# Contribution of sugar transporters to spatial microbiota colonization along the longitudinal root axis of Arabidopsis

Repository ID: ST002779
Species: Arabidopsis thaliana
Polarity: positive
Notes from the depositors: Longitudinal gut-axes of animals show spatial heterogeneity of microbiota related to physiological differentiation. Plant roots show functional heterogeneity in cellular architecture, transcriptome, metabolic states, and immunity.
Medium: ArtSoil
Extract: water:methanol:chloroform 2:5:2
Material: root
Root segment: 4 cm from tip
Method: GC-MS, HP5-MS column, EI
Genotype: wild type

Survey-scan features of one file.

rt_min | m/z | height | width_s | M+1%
22.04 | 429.103 | 7.5e4 | 2 | 43
22.04 | 221.091 | 6.0e4 | 2 | 23
22.04 | 341.029 | 3.3e4 | 5 | 34
22.07 | 361.180 | 4.3e5 | 2 | 32
22.07 | 73.049 | 2.5e5 | 2 | 8
22.07 | 217.112 | 8.0e4 | 2 | 24
22.07 | 169.073 | 6.4e4 | 2 | 14
22.07 | 271.126 | 5.2e4 | 2 | 23
22.07 | 243.130 | 4.6e4 | 2 | 22
22.75 | 355.081 | 5.6e4 | 2 | 34
22.75 | 221.091 | 3.9e4 | 2 | 24
22.75 | 429.102 | 4.8e4 | 3 | 41
23.16 | 382.371 | 8.6e4 | 2 | 31
23.16 | 129.076 | 5.4e4 | 2 | 17
23.16 | 472.423 | 4.3e4 | 2 | 39
23.16 | 343.345 | 5.4e4 | 2 | 27
23.16 | 367.346 | 3.1e4 | 2 | 28
23.35 | 79.054 | 4.8e4 | 2 | -
23.35 | 83.088 | 1.6e5 | 2 | 7
23.35 | 394.374 | 1.4e5 | 2 | 31
23.35 | 73.049 | 1.2e5 | 2 | 9
23.35 | 255.219 | 1.0e5 | 2 | 21
23.35 | 129.077 | 1.0e5 | 2 | 17
23.35 | 81.072 | 7.3e4 | 2 | 10
23.35 | 159.122 | 5.6e4 | 2 | -
23.35 | 69.072 | 5.5e4 | 2 | 7
23.35 | 133.105 | 5.4e4 | 2 | 16
23.35 | 145.106 | 5.3e4 | 2 | -
23.35 | 105.073 | 5.2e4 | 2 | 16
23.35 | 119.089 | 4.8e4 | 2 | -
23.35 | 147.119 | 4.7e4 | 2 | 15
23.35 | 379.349 | 4.7e4 | 2 | 31
23.35 | 91.057 | 4.5e4 | 2 | 13
23.35 | 93.073 | 4.0e4 | 2 | -
23.35 | 95.088 | 3.8e4 | 2 | -
23.35 | 253.204 | 3.8e4 | 2 | -
23.35 | 107.089 | 3.7e4 | 2 | -
23.35 | 355.348 | 3.6e4 | 2 | 25
23.35 | 213.171 | 3.4e4 | 2 | -
23.35 | 131.089 | 3.3e4 | 2 | -
23.35 | 351.317 | 3.2e4 | 2 | -
23.35 | 67.056 | 3.2e4 | 2 | 9
23.36 | 484.427 | 1.4e5 | 2 | 40
23.55 | 355.082 | 3.6e4 | 3 | 34
23.55 | 429.103 | 3.1e4 | 3 | 43
23.74 | 160.129 | 4.6e4 | 2 | -
23.74 | 69.072 | 4.0e4 | 2 | 8
23.74 | 217.202 | 3.0e4 | 2 | 18
23.74 | 396.390 | 3.5e5 | 2 | 32
23.74 | 357.364 | 2.2e5 | 2 | 27
23.74 | 129.077 | 2.1e5 | 2 | 16
23.74 | 486.443 | 1.8e5 | 2 | 39
23.74 | 73.049 | 1.6e5 | 2 | 8
23.74 | 381.365 | 1.2e5 | 2 | 31
23.74 | 95.088 | 9.3e4 | 2 | 9
23.74 | 145.106 | 9.1e4 | 2 | -
23.74 | 121.105 | 8.2e4 | 2 | 17
23.74 | 105.073 | 7.9e4 | 2 | -
23.74 | 119.089 | 7.6e4 | 2 | -
23.74 | 255.219 | 7.4e4 | 2 | 23
23.74 | 81.072 | 7.4e4 | 2 | 8
23.74 | 107.089 | 7.1e4 | 2 | -
23.74 | 356.356 | 7.0e4 | 2 | -
23.74 | 91.057 | 6.4e4 | 2 | -
23.74 | 147.120 | 5.7e4 | 2 | -
23.74 | 133.105 | 5.6e4 | 2 | -
23.74 | 159.122 | 5.6e4 | 2 | -
23.74 | 79.054 | 5.6e4 | 2 | 10
23.74 | 161.137 | 5.5e4 | 2 | -
23.74 | 93.073 | 5.4e4 | 2 | -
23.74 | 131.089 | 5.3e4 | 2 | -
23.74 | 109.104 | 5.2e4 | 2 | 13
23.74 | 471.418 | 4.5e4 | 2 | 40
23.74 | 135.121 | 4.3e4 | 2 | -
23.74 | 275.283 | 4.3e4 | 2 | 24
23.74 | 143.092 | 4.3e4 | 2 | -
23.74 | 163.153 | 4.2e4 | 2 | 15
23.74 | 213.171 | 3.9e4 | 2 | -
23.74 | 120.096 | 3.7e4 | 2 | -
23.74 | 67.056 | 3.6e4 | 2 | 8
23.74 | 149.137 | 3.5e4 | 2 | 15
23.74 | 173.138 | 3.5e4 | 2 | -
24.49 | 361.181 | 4.0e4 | 3 | 33
